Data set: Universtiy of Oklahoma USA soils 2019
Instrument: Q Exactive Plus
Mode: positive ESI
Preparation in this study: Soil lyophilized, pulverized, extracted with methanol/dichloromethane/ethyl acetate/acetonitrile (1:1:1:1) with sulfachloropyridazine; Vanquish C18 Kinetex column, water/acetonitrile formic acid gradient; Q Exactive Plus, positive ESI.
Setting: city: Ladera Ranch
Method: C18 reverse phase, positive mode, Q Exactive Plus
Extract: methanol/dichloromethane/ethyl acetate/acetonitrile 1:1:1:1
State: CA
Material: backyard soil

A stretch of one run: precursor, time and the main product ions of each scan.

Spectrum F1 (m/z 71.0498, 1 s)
71.0497,"100"
64.3996,"2"
61.3863,"2"
53.0393,"11"
53.0030,"2"

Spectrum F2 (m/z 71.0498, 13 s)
71.0498,"25"
68.0123,"10"
67.5106,"5"
58.9615,"18"
56.9655,"100"
53.0394,"3"
51.2930,"2"

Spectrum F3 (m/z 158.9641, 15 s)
146.9611,"25"
135.9454,"27"
128.9507,"51"
125.0025,"26"
122.0194,"24"
117.9905,"21"
117.9602,"22"
97.0079,"18"
90.9770,"83"
84.9601,"27"
76.9334,"15"
76.9285,"100"
72.9377,"24"
55.9351,"65"

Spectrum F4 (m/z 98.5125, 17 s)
96.0093,"3"
87.0044,"23"
77.9992,"3"
72.9378,"2"
71.0496,"2"
70.0658,"3"
56.9655,"100"

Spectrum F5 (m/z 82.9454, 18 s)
82.9453,"61"
80.0348,"19"
72.0285,"8"
71.0669,"4"
71.0296,"100"
62.0245,"13"
60.9584,"9"
56.0503,"2"
55.0550,"14"

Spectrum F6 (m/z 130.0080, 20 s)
130.0077,"4"
120.0236,"25"
106.9633,"4"
102.0133,"2"
97.0079,"100"
88.9529,"20"
84.0812,"3"
84.0448,"17"
78.9975,"20"
74.0242,"4"
68.9526,"2"
60.9871,"4"
60.9584,"2"

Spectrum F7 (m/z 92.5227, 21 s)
90.0201,"7"
81.0148,"17"
60.9583,"100"
59.9616,"2"
56.9655,"4"

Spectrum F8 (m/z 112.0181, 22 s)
98.0075,"65"
97.0098,"4"
89.0023,"100"
88.9526,"6"
88.0044,"6"
86.0183,"5"
84.0812,"6"
84.0449,"4"
77.0133,"14"
70.9424,"13"
68.0080,"4"
61.0403,"4"
56.9655,"14"
56.0501,"4"

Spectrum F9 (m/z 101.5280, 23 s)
97.0079,"3"
88.0235,"20"
79.0183,"57"
70.0131,"17"
56.9655,"100"

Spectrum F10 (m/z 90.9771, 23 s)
88.0235,"7"
79.0184,"15"
70.0130,"4"
56.9655,"100"

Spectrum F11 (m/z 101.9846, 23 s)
97.0079,"2"
88.0235,"27"
79.0184,"54"
70.0131,"14"
56.9655,"100"

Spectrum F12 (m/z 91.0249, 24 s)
88.0235,"6"
79.0184,"14"
70.0130,"4"
56.9655,"100"
